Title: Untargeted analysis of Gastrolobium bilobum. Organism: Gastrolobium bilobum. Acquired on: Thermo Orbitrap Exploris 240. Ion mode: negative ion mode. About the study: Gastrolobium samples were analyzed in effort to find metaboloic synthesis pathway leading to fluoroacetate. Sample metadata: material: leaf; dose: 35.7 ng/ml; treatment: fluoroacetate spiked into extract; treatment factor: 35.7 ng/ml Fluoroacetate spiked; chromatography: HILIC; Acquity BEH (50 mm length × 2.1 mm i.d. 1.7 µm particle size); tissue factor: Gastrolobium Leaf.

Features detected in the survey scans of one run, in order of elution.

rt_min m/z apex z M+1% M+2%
1.91 793.362 6.1e4 - - -
1.91 698.866 5.5e4 - - -
1.91 732.860 5.0e4 - - -
1.92 588.898 5.8e5 1 11 -
1.92 758.866 2.5e5 - - -
1.92 792.859 1.9e5 - - -
1.92 826.853 1.6e5 - - -
1.92 657.386 9.5e4 2 53 -
1.92 50.325 5.7e4 - - -
1.92 622.891 1.8e5 - - -
1.92 317.951 1.2e5 - - -
1.93 68.996 1.2e5 - - -
1.93 266.088 4.6e5 1 14 -
1.93 220.083 1.2e5 - - -
1.93 101.024 4.0e5 - - -
1.93 212.979 1.6e5 - - -
1.93 323.135 1.0e5 - - -
1.93 318.120 5.6e4 - - -
1.93 302.971 5.1e4 - - -
1.94 161.046 3.8e5 - - -
1.94 293.049 3.1e5 1 11 -
1.94 143.035 1.8e5 - - -
1.94 59.014 1.6e5 - - -
1.94 241.033 1.1e5 - - -
1.94 194.075 6.8e4 - - -
1.94 381.104 6.8e4 - - -
1.94 293.124 6.8e4 - - -
1.94 309.020 6.7e4 - - -
1.94 305.018 6.7e4 - - -
1.94 172.062 6.1e4 - - -
1.94 232.987 5.2e4 - - -
1.94 219.051 4.9e4 - - -
1.94 255.072 3.7e5 - - -
1.94 227.077 3.6e5 - - -
1.94 71.014 1.6e5 - - -
1.94 329.088 1.6e5 1 23 -
1.94 371.120 1.4e5 - - -
1.94 173.009 1.4e5 - - -
1.94 175.025 1.2e5 - - -
1.94 325.114 9.0e4 - - -
1.94 223.061 6.5e4 - - -
1.94 357.140 5.4e4 - - -
1.94 133.051 5.2e4 - - -
1.94 297.119 2.2e5 - - -
1.94 299.098 2.1e5 - - -
1.94 131.035 1.6e5 - - -
1.94 145.014 9.9e4 - - -
1.94 275.039 8.6e4 - - -
1.94 231.049 8.4e4 - - -
1.94 234.984 6.4e4 - - -
1.94 300.974 6.1e4 - - -
1.94 370.958 5.9e4 - - -
1.94 128.035 5.2e4 - - -
1.94 177.041 5.1e4 - - -
1.94 373.135 5.1e4 - - -
1.94 173.045 2.6e5 - - -
1.94 243.051 1.1e5 - - -
1.94 97.012 1.0e5 - - -
1.94 230.970 9.4e4 - - -
1.94 293.027 6.1e4 - - -
1.94 436.949 4.9e4 - - -
1.95 277.054 5.5e4 - - -
1.95 194.989 5.3e4 - - -
1.95 90.028 5.3e4 - - -
1.95 368.962 5.1e4 - - -
1.95 285.083 1.0e5 - - -
1.95 307.065 1.0e5 - - -
1.95 217.119 7.0e4 - - -
1.95 256.076 5.8e4 - - -
1.95 323.060 2.0e5 - - -
1.95 315.093 9.6e4 - - -
1.95 182.978 7.9e4 - - -
1.96 173.926 3.1e5 - - -
1.96 215.033 9.7e4 - - -
1.96 229.048 8.0e4 - - -
1.96 308.982 5.6e4 - - -
1.96 100.934 5.0e5 - - -
1.96 144.923 4.9e5 - - -
1.96 129.936 1.6e5 - - -
1.96 68.996 1.2e5 - - -
1.96 145.924 7.1e4 - - -
1.96 245.043 6.2e4 - - -
1.96 376.969 6.2e4 - - -
1.96 175.036 5.6e4 - - -
1.96 101.934 5.1e4 - - -
1.96 283.104 1.4e5 - - -
1.96 308.099 1.0e5 - - -
1.96 306.919 7.1e4 - - -
1.97 397.096 3.4e5 - - -
1.97 411.112 1.5e5 - - -
1.97 346.099 1.5e5 - - -
1.97 68.996 1.3e5 - - -
1.97 116.929 1.3e5 - - -
1.97 389.130 1.1e5 - - -
1.97 182.978 9.3e4 - - -
1.97 462.879 9.0e4 - - -
1.97 394.891 2.4e5 - - -
1.97 240.994 1.1e5 - - -
1.97 226.801 5.3e4 - - -
1.97 360.115 5.0e4 - - -
1.97 530.865 4.9e4 - - -
1.97 264.934 4.8e4 - - -
1.97 182.997 7.1e4 - - -
1.97 194.906 4.8e4 - - -
1.97 136.863 4.1e5 - - -
1.98 337.078 1.7e5 - - -
1.98 387.114 5.5e4 - - -
1.98 173.006 3.0e5 - - -
1.98 211.082 1.1e5 - - -
1.98 234.023 7.4e4 - - -
1.98 91.024 5.7e4 - - -
1.98 289.015 8.4e4 - - -
1.98 262.977 5.3e4 - - -
1.99 189.997 3.4e5 - - -
1.99 189.040 1.7e5 - - -
1.99 233.028 1.1e5 - - -
1.99 237.025 5.9e4 - - -
1.99 163.986 5.2e4 - - -
1.99 217.119 5.2e4 - - -
1.99 274.974 5.2e4 - - -
1.99 93.021 1.8e5 - - -
1.99 287.052 1.2e5 - - -
1.99 203.017 6.9e4 - - -
1.99 171.030 6.7e4 - - -
1.99 218.964 6.4e4 - - -
1.99 130.051 6.1e4 - - -
1.99 273.020 5.0e4 - - -
1.99 217.033 1.2e5 - - -
1.99 57.976 5.9e4 - - -
1.99 163.025 5.8e4 - - -
1.99 197.963 1.6e5 - - -
1.99 220.008 5.4e4 - - -
1.99 90.028 4.7e4 - - -
2.00 129.976 2.6e5 - - -
2.00 290.971 1.0e5 - - -
2.00 184.993 6.8e4 - - -
2.00 102.957 5.2e4 - - -
2.00 326.903 1.8e5 - - -
2.00 258.916 1.4e5 - - -
2.00 138.860 8.3e4 - - -
2.00 358.958 7.3e4 - - -
2.00 224.803 8.4e4 - - -
2.00 332.922 6.7e4 - - -
2.00 307.066 6.3e4 - - -
2.00 180.900 5.4e4 - - -
2.00 100.905 6.9e4 - - -
2.01 146.966 2.1e5 - - -
2.01 367.907 1.7e5 1 25 -
2.01 166.994 6.6e4 - - -
2.01 142.897 5.3e4 - - -
2.01 357.104 1.2e5 - - -
2.01 182.999 8.3e4 - - -
2.01 157.872 7.4e4 - - -
2.01 347.075 5.1e4 - - -
2.01 155.874 1.2e5 - - -
2.01 311.099 7.7e4 - - -
2.01 243.018 7.3e4 - - -
2.01 433.156 1.1e5 - - -
2.01 321.077 1.1e5 - - -
2.01 447.093 9.3e4 - - -
2.01 465.084 7.9e4 - - -
2.01 435.894 6.8e4 - - -
2.01 425.092 5.7e4 - - -
2.01 341.109 4.7e4 - - -
2.02 353.070 5.6e5 1 11 -
2.02 283.103 5.1e5 1 13 -
2.02 389.130 3.1e5 - - -
2.02 319.080 3.0e5 - - -
2.02 277.052 1.5e5 - - -
2.02 222.984 1.3e5 - - -
2.02 201.002 1.0e5 - - -
2.02 311.006 5.2e4 - - -
2.02 302.073 5.2e5 1 9 -
2.02 345.104 3.1e5 - - -
2.02 285.083 1.9e5 - - -
2.02 403.067 1.0e5 - - -
2.02 101.024 8.4e4 - - -
2.02 230.998 7.8e4 - - -
2.02 275.054 4.7e5 - - -
2.02 135.030 1.9e5 - - -
2.02 358.136 9.4e4 - - -
2.02 402.162 7.4e4 - - -
2.02 419.141 6.6e4 - - -
2.02 375.115 5.8e4 - - -
2.02 449.152 5.0e4 - - -
2.02 142.982 5.0e4 - - -
2.02 373.135 3.4e5 1 12 -
2.02 431.141 3.3e5 1 18 -
2.02 475.167 2.4e5 1 24 -
2.02 186.038 1.5e5 - - -
2.02 441.123 1.4e5 - - -
2.02 237.025 5.5e4 - - -
2.03 118.051 2.0e5 - - -
2.03 327.130 1.6e5 - - -
2.03 390.125 1.2e5 - - -
2.03 203.028 9.5e4 - - -
2.03 254.026 7.3e4 - - -
2.03 372.022 5.2e4 - - -
2.03 304.034 2.1e5 - - -
2.03 363.106 8.5e4 - - -
